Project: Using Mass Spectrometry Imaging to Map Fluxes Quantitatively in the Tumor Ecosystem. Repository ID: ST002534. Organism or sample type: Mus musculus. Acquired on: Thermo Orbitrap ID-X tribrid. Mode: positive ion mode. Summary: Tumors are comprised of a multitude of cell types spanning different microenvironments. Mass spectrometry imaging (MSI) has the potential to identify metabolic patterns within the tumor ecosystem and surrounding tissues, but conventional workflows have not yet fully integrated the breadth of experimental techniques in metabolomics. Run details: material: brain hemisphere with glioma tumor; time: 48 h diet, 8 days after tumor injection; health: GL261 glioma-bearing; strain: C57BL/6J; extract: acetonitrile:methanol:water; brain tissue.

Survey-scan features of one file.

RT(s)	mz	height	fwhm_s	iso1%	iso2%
207	730.574	6.9e3	60	65	-
207	310.140	5.5e3	13	-	-
207	221.113	5.1e3	28	-	-
207	139.061	4.6e3	13	-	-
207	104.107	3.7e3	40	-	-
207	753.562	3.6e3	25	-	-
207	143.081	3.3e3	15	-	-
209	172.060	2.8e4	10	-	-
209	127.073	2.7e4	17	-	-
209	190.107	1.8e4	13	-	-
209	106.053	1.3e4	15	-	-
209	284.331	1.1e4	30	22	-
209	83.060	8.7e3	8	-	-
209	82.048	6.9e3	13	-	-
209	116.071	6.6e3	22	-	-
209	95.060	6.0e3	24	-	-
209	276.144	5.2e3	45	-	-
209	194.048	4.7e3	10	-	-
209	171.149	4.6e3	43	-	-
209	312.094	2.8e3	10	-	-
211	91.054	1.8e4	8	-	-
211	90.091	9.8e3	25	-	-
211	123.100	8.6e3	19	-	-
211	171.076	7.9e3	19	-	-
211	86.060	7.3e3	13	-	-
211	100.076	6.9e3	13	-	-
211	423.182	4.6e3	29	-	-
211	113.071	4.5e3	56	-	-
211	283.129	4.1e3	15	-	-
211	812.544	3.1e3	34	-	-
211	657.437	3.1e3	15	-	-
211	791.562	3.1e3	8	-	-
211	796.585	2.6e3	13	-	-
213	130.050	6.5e4	11	-	-
213	302.125	2.2e4	11	-	-
213	84.044	1.8e4	15	-	-
213	301.139	1.2e4	17	-	-
213	158.154	1.0e4	39	-	-
213	104.057	9.4e3	11	-	-
213	102.046	8.6e3	11	-	-
213	123.964	7.0e3	15	-	-
213	129.066	6.6e3	10	-	-
213	284.294	4.0e3	36	-	-
213	93.069	4.0e3	8	-	-
213	72.081	3.9e3	15	-	-
213	120.066	3.3e3	29	-	-
213	170.092	2.5e3	19	-	-
215	172.060	3.5e4	8	-	-
215	269.124	2.3e4	25	12	-
215	149.060	2.1e4	8	-	-
215	118.086	1.9e4	13	-	-
215	114.091	1.8e4	21	-	-
215	166.072	1.2e4	8	-	-
215	111.055	1.1e4	11	-	-
215	298.114	1.1e4	13	-	-
215	83.060	9.9e3	15	-	-
215	121.077	5.4e3	10	-	-
215	99.055	4.0e3	43	-	-
215	145.105	3.7e3	13	-	-
215	142.086	3.2e3	39	-	-
215	354.166	3.0e3	8	-	-
215	366.320	2.8e3	11	-	-
215	147.055	2.6e3	13	-	-
215	280.154	2.3e3	15	-	-
217	123.055	4.7e4	38	-	-
217	121.083	3.7e4	11	15	21
217	268.099	3.3e4	15	-	-
217	167.087	2.9e4	13	-	-
217	166.082	2.0e4	28	-	-
217	762.600	1.7e4	29	-	-
217	93.045	1.1e4	23	-	-
217	88.112	1.0e4	19	-	-
217	100.076	9.1e3	10	-	-
217	220.118	4.6e3	17	-	-
217	126.055	3.7e3	32	-	-
217	308.091	3.4e3	11	-	-
217	81.053	2.8e3	21	-	-
217	547.915	2.7e3	17	-	-
217	306.306	2.6e3	13	-	-
217	442.207	2.6e3	15	-	-
218	118.064	4.8e4	15	-	-
218	81.044	3.6e4	27	-	-
218	76.075	1.8e4	13	-	-
218	93.070	1.4e4	11	-	-
218	119.073	1.1e4	11	-	-
218	107.049	7.8e3	15	-	-
218	167.083	7.2e3	11	-	-
218	115.087	6.1e3	11	-	-
218	415.211	4.2e3	23	-	-
218	144.081	3.8e3	11	-	-
218	124.087	2.9e3	27	-	-
218	129.102	2.5e3	13	-	-
218	318.191	2.4e3	11	-	-
220	131.049	2.8e4	13	-	-
220	102.046	2.5e4	11	-	-
220	116.143	1.3e4	15	-	-
220	365.316	1.2e4	34	-	-
220	133.063	1.1e4	19	-	-
220	244.063	9.5e3	15	-	-
220	166.080	8.8e3	8	-	-
